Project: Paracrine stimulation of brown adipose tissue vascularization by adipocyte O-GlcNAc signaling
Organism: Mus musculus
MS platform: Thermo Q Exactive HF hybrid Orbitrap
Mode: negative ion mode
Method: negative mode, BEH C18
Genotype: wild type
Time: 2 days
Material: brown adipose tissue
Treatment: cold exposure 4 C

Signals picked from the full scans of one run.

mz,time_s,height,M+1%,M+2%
179.0561,4,1.4e4,-,-
101.0244,6,8.2e4,-,-
112.9857,6,7.2e4,-,-
145.0507,6,1.5e4,-,-
75.0087,8,3.2e5,-,-
179.0561,8,1.4e4,-,-
146.9614,8,6.1e4,-,-
122.0248,10,1.1e5,-,-
87.0087,10,3.1e4,-,-
130.9923,11,8.4e4,-,-
101.0244,12,9.3e4,-,-
75.0087,12,3.1e5,-,-
145.0507,13,1.4e4,-,-
130.9923,14,8.8e4,-,-
75.0087,15,3.4e5,-,-
126.9051,16,1.4e5,-,-
88.9880,17,1.2e5,3,-
105.0193,17,4.8e4,-,-
146.9661,17,2.9e5,-,-
122.0248,17,1.2e5,-,-
101.0244,18,8.8e4,-,-
146.9661,18,2.8e5,-,-
88.9880,20,9.2e4,-,-
161.0457,20,8.2e4,-,-
146.9661,21,2.9e5,-,-
88.9880,22,1.1e5,-,-
75.0087,24,3.2e5,-,-
105.0193,24,4.2e4,-,-
88.9880,26,1.1e5,-,-
122.0248,26,1.1e5,-,-
161.0457,26,8.0e4,-,-
158.9786,26,4.2e4,-,-
101.0244,28,8.7e4,-,-
130.9923,28,8.4e4,-,-
146.9661,28,2.7e5,-,-
99.9258,28,2.7e4,-,-
75.0087,29,3.3e5,-,-
88.9880,29,1.1e5,-,-
101.0244,29,8.0e4,-,-
165.0194,32,1.7e4,-,-
87.0087,32,4.0e4,-,-
217.0159,34,1.2e5,-,-
422.0871,34,8.0e4,14,-
250.0022,34,4.0e4,-,-
579.0268,34,3.2e5,19,-
161.0063,34,1.7e5,-,-
101.0244,34,1.0e5,-,-
303.0831,34,8.2e4,-,-
399.0094,34,7.2e4,-,-
72.9928,34,6.9e4,-,-
497.0647,34,6.7e4,-,-
159.0108,34,3.3e4,-,-
285.0725,34,3.1e4,-,-
372.9843,35,2.1e5,-,-
288.9867,35,1.7e5,-,-
289.0366,35,1.6e5,-,-
349.0220,35,1.3e5,-,-
133.0224,35,1.2e5,-,-
273.0012,35,1.1e5,-,-
184.9856,35,9.7e4,-,-
266.9574,35,9.1e4,-,-
207.0145,35,9.1e4,-,-
247.0567,35,6.5e4,-,-
137.0244,35,2.8e4,-,-
195.9919,35,3.0e5,-,-
387.0000,35,2.2e5,-,-
112.9373,35,2.0e5,-,-
88.0403,35,1.8e5,-,-
451.0488,35,1.6e5,-,-
261.0723,35,1.4e5,-,-
168.9812,35,1.4e5,-,-
349.0539,35,8.0e4,-,-
293.9922,35,7.9e4,-,-
204.9988,35,7.9e4,-,-
243.0619,35,7.3e4,-,-
304.0606,35,5.9e4,-,-
229.0462,35,4.1e4,-,-
388.0648,35,2.8e4,-,-
212.9804,36,3.5e5,-,-
549.0614,36,3.3e5,-,-
629.1359,36,3.0e5,22,-
326.9792,36,1.6e5,-,-
116.9829,36,1.3e5,-,-
97.9594,36,8.1e4,-,-
347.0032,36,7.2e4,-,-
316.0434,36,6.5e4,-,-
497.1004,36,6.4e4,-,-
118.9986,36,6.2e4,-,-
88.9880,36,3.5e5,-,-
168.9907,36,2.9e5,-,-
230.9908,36,2.7e5,-,-
258.7395,36,2.3e5,-,-
190.8409,36,2.2e5,-,-
454.9755,36,2.2e5,-,-
231.0273,36,1.5e5,-,-
271.1042,36,1.4e5,-,-
213.0039,36,1.3e5,-,-
132.5913,36,1.1e5,-,-
271.9994,36,9.8e4,-,-
133.4392,36,9.2e4,-,-
89.2513,36,8.2e4,-,-
262.0023,36,7.6e4,-,-
241.0592,36,5.8e4,-,-
236.0231,36,5.6e4,-,-
286.0329,36,3.2e4,-,-
258.0381,37,3.4e5,-,-
230.0068,37,3.1e5,-,-
260.0883,37,3.1e5,-,-
709.1238,37,2.5e5,-,-
185.0566,37,2.5e5,-,-
333.0589,37,2.5e5,-,-
174.0407,37,2.2e5,-,-
72.9930,37,2.2e5,-,-
668.0413,37,2.0e5,-,-
274.1040,37,1.9e5,-,-
138.9802,37,1.8e5,-,-
201.0516,37,1.8e5,-,-
219.0619,37,1.8e5,-,-
114.0197,37,1.7e5,-,-
398.0255,37,1.6e5,-,-
237.9884,37,1.5e5,-,-
171.0411,37,1.5e5,-,-
265.9971,37,1.5e5,-,-
344.0054,37,1.5e5,-,-
191.1976,37,1.5e5,-,-
190.0179,37,1.4e5,-,-
246.0728,37,1.3e5,-,-
272.0536,37,1.3e5,-,-
189.0516,37,1.2e5,-,-
402.9945,37,1.2e5,-,-
80.9632,37,1.0e5,-,-
223.0010,37,9.9e4,-,-
191.0357,37,9.0e4,-,-
144.0666,37,8.2e4,-,-
535.0359,37,7.2e4,-,-
253.0496,37,2.9e5,-,-
105.0193,37,2.7e5,-,-
523.0758,37,2.4e5,-,-
185.0124,37,2.3e5,-,-
199.8048,37,2.2e5,-,-
247.0932,37,2.0e5,-,-
291.0829,37,2.0e5,-,-
243.0271,37,2.0e5,-,-
314.0184,37,1.9e5,-,-
299.0040,37,1.7e5,-,-
310.0710,37,1.6e5,-,-
220.0322,37,1.6e5,-,-
308.9780,37,1.6e5,-,-
217.0827,37,1.6e5,-,-
191.0669,37,1.4e5,-,-
274.1404,37,1.4e5,-,-
176.0564,37,1.3e5,-,-
306.0512,37,1.3e5,-,-
260.1247,37,1.2e5,-,-
243.0982,37,1.2e5,-,-
182.0128,37,1.2e5,-,-
348.5221,37,1.2e5,-,-
170.0458,37,1.1e5,-,-
239.0340,37,9.8e4,-,-
698.0534,37,9.5e4,-,-
288.0832,37,5.7e4,-,-
251.0517,37,5.3e4,-,-
223.9798,38,3.2e5,-,-
414.1294,38,2.9e5,-,-
303.0321,38,2.8e5,-,-
414.0471,38,2.7e5,-,-
736.1610,38,2.7e5,-,-
308.0983,38,2.4e5,-,-
202.0719,38,2.1e5,-,-
190.0721,38,1.7e5,-,-
283.0600,38,1.4e5,-,-
348.9946,38,1.3e5,-,-
213.0168,38,8.3e4,-,-
187.0248,38,7.0e4,-,-
447.0586,38,3.4e5,-,-
113.0357,38,3.3e5,-,-
354.0721,38,3.3e5,-,-
181.0289,38,2.2e5,-,-
243.0384,38,2.1e5,-,-
79.9566,38,1.8e5,-,-
294.0687,38,1.7e5,-,-
161.0568,38,1.7e5,-,-
94.9808,38,1.6e5,-,-
73.0294,38,1.6e5,-,-
297.0759,38,1.1e5,-,-
140.9864,38,1.1e5,-,-
533.1044,38,1.1e5,-,-
259.1043,38,9.7e4,-,-
81.9531,38,9.3e4,-,-
302.9851,38,7.7e4,-,-
108.0125,39,2.9e5,-,-
343.9946,39,2.6e5,-,-
152.0023,39,2.4e5,-,-
307.0473,39,1.6e5,-,-
226.0389,39,1.3e5,-,-
232.0936,39,1.1e5,-,-
109.0407,39,9.9e4,-,-
300.0389,39,9.5e4,-,-
205.0828,39,8.5e4,-,-
277.0326,39,7.7e4,-,-
259.9398,40,3.4e5,-,-
94.9250,40,3.1e5,-,-
364.0916,40,1.6e5,-,-
175.0724,40,1.5e5,-,-
202.0833,40,1.1e5,-,-
251.0316,40,3.5e5,-,-
146.9831,40,3.3e5,-,-
298.0694,40,3.1e5,-,-
162.0772,40,2.9e5,-,-
176.0096,40,2.6e5,-,-
131.0350,40,2.1e5,-,-
251.9947,40,2.0e5,-,-
257.0752,40,2.0e5,-,-
164.0388,40,1.9e5,-,-
274.0904,40,1.6e5,-,-
175.0135,40,6.5e4,-,-
278.0925,41,3.2e5,-,-
239.0771,41,3.2e5,-,-
256.0591,41,2.6e5,-,-
250.0208,41,2.4e5,-,-
202.0123,41,1.4e5,-,-
143.0350,41,1.4e5,-,-
240.9964,41,1.1e5,-,-
172.9858,41,1.1e5,-,-
175.9999,41,7.4e4,-,-
348.0370,41,3.5e5,-,-
382.1001,41,3.4e5,-,-
86.7614,41,3.3e5,-,-
209.0666,41,3.3e5,-,-
147.0663,41,3.0e5,-,-
404.9983,41,2.8e5,-,-
618.0868,41,2.7e5,-,-
228.0812,41,2.7e5,-,-
334.0243,41,2.5e5,-,-
99.0088,41,2.5e5,-,-
506.0914,41,2.4e5,-,-
149.0456,41,2.3e5,-,-
112.0517,41,2.3e5,-,-
384.0325,41,2.1e5,-,-
133.0507,41,1.9e5,-,-
281.0363,41,1.5e5,-,-
299.0981,41,1.4e5,-,-
610.0583,41,1.4e5,-,-
196.0227,41,1.3e5,-,-
219.0680,41,1.3e5,-,-
214.0696,41,1.1e5,-,-
640.0683,41,1.0e5,-,-
185.0932,41,9.9e4,-,-
400.0051,41,7.2e4,-,-
93.0458,41,6.0e4,-,-
235.0083,42,3.4e5,-,-
220.0825,42,3.3e5,-,-
504.9958,42,3.3e5,-,-
468.9564,42,2.9e5,-,-
330.5748,42,2.9e5,-,-
187.0014,42,2.6e5,-,-
536.9430,42,2.4e5,-,-
173.0932,42,2.4e5,-,-
254.9262,42,2.3e5,-,-
349.9982,42,2.2e5,-,-
239.0148,42,2.1e5,-,-
684.1410,42,2.1e5,-,-
542.9513,42,2.0e5,-,-
193.0353,42,1.7e5,-,-
558.9267,42,1.7e5,-,-
258.0641,42,1.4e5,-,-
282.0106,42,1.4e5,-,-
474.9644,42,1.1e5,-,-
232.9442,42,1.1e5,-,-
146.1017,42,9.7e4,-,-
231.0983,42,9.4e4,-,-
365.9721,42,9.2e4,-,-
142.0510,42,7.3e4,-,-
238.0234,42,6.2e4,-,-
110.0248,42,6.1e4,-,-
118.9308,42,2.5e5,-,-
320.0338,42,1.7e5,-,-
626.9150,42,1.3e5,-,-
311.0496,42,1.3e5,-,-
336.0078,42,1.2e5,-,-
433.9597,42,9.4e4,-,-
419.0222,42,9.1e4,-,-
186.9390,42,7.4e4,-,-
327.0479,42,7.0e4,-,-
349.0243,42,7.0e4,-,-
395.0111,42,6.5e4,-,-
327.0236,42,5.7e4,-,-
388.0214,42,5.5e4,-,-
270.9000,43,3.1e5,-,-
411.9309,43,3.0e5,-,-
264.0277,43,2.7e5,-,-
254.9054,43,2.4e5,-,-
351.0347,43,2.2e5,-,-
322.8929,43,2.0e5,-,-
395.9569,43,1.9e5,-,-
338.8876,43,1.7e5,-,-
306.9189,43,1.6e5,-,-
495.8917,43,1.6e5,-,-
479.9179,43,1.5e5,-,-
354.8617,43,1.5e5,-,-
292.9872,43,1.3e5,-,-
240.9286,43,1.3e5,-,-
229.0230,43,1.3e5,-,-
218.9928,43,1.1e5,-,-
92.0254,43,1.1e5,-,-
270.8792,43,1.1e5,-,-
316.0412,43,1.0e5,-,-
403.0481,43,1.0e5,-,-
322.9136,43,9.8e4,-,-
547.9048,43,9.0e4,-,-
286.9799,43,8.9e4,-,-
403.9953,43,8.8e4,-,-
474.8412,43,8.7e4,-,-
120.9279,43,8.6e4,-,-
324.8901,43,7.7e4,-,-
438.8227,43,7.3e4,-,-
187.9967,43,6.8e4,-,-
376.9484,43,6.8e4,-,-
490.8357,43,6.3e4,-,-
351.9817,43,6.2e4,-,-
340.8641,43,6.0e4,-,-
134.0473,43,5.7e4,-,-
202.0485,43,5.7e4,-,-
186.9182,43,5.3e4,-,-
252.0463,43,3.2e5,-,-
275.9559,43,2.6e5,-,-
427.9046,43,2.5e5,-,-
359.9173,43,2.1e5,-,-
286.8740,43,1.4e5,-,-
406.8542,43,1.3e5,-,-
563.8800,43,1.2e5,-,-
443.8786,43,1.0e5,-,-
324.9568,43,1.0e5,-,-
308.9613,43,1.0e5,-,-
520.9092,43,9.4e4,-,-
256.9025,43,9.4e4,-,-
579.8535,43,9.4e4,-,-
112.6546,43,8.4e4,-,-
390.8803,43,8.4e4,-,-
631.8680,43,7.5e4,-,-
308.9828,43,7.1e4,-,-
268.0202,43,7.1e4,-,-
364.9980,43,6.7e4,-,-
354.8408,43,6.6e4,-,-
558.8036,43,6.2e4,-,-
542.8282,43,6.2e4,-,-
622.8448,43,6.1e4,-,-
234.9873,43,5.7e4,-,-
463.9444,43,5.5e4,-,-
731.8037,43,5.5e4,-,-
176.0442,43,5.4e4,-,-
595.8273,43,4.5e4,-,-
460.9095,43,4.5e4,-,-
663.8158,43,4.4e4,-,-
224.9991,44,2.2e5,-,-
338.8669,44,1.4e5,-,-
688.8353,44,1.4e5,-,-
254.0256,44,1.3e5,-,-
511.8657,44,1.0e5,-,-
297.0467,44,9.5e4,-,-
290.0368,44,8.3e4,-,-
647.8420,44,7.5e4,-,-
422.8490,44,7.0e4,-,-
248.6943,44,6.7e4,-,-
406.8751,44,6.4e4,-,-
370.8355,44,5.9e4,-,-
422.8279,44,5.9e4,-,-
224.0151,44,5.7e4,-,-
240.0100,44,5.5e4,-,-
574.7778,44,4.8e4,-,-
240.9732,44,4.7e4,-,-
102.9603,44,4.5e4,-,-
392.9225,44,4.3e4,-,-
158.0599,44,4.3e4,-,-
451.9409,44,3.9e4,-,-
487.9563,44,3.4e4,-,-
302.9748,44,3.4e4,-,-
229.0594,44,3.4e5,-,-
452.9224,44,2.7e5,-,-
284.0183,44,2.5e5,-,-
604.8711,44,1.7e5,-,-
325.0530,44,1.1e5,-,-
670.7662,44,8.8e4,-,-
722.7807,44,8.2e4,-,-
448.9956,44,7.2e4,-,-
149.0472,44,6.9e4,-,-
220.9654,44,6.0e4,-,-
672.8597,44,5.8e4,-,-
100.9647,44,5.6e4,-,-
715.8304,44,5.3e4,-,-
383.9538,44,5.2e4,-,-
588.8979,44,5.2e4,-,-
840.7858,44,4.6e4,-,-
790.7697,44,4.5e4,-,-
83.2319,44,4.3e4,-,-
532.9564,44,3.9e4,-,-
232.0049,45,3.0e5,-,-
720.7828,45,2.6e5,-,-
704.8090,45,2.4e5,-,-
668.7677,45,2.3e5,-,-
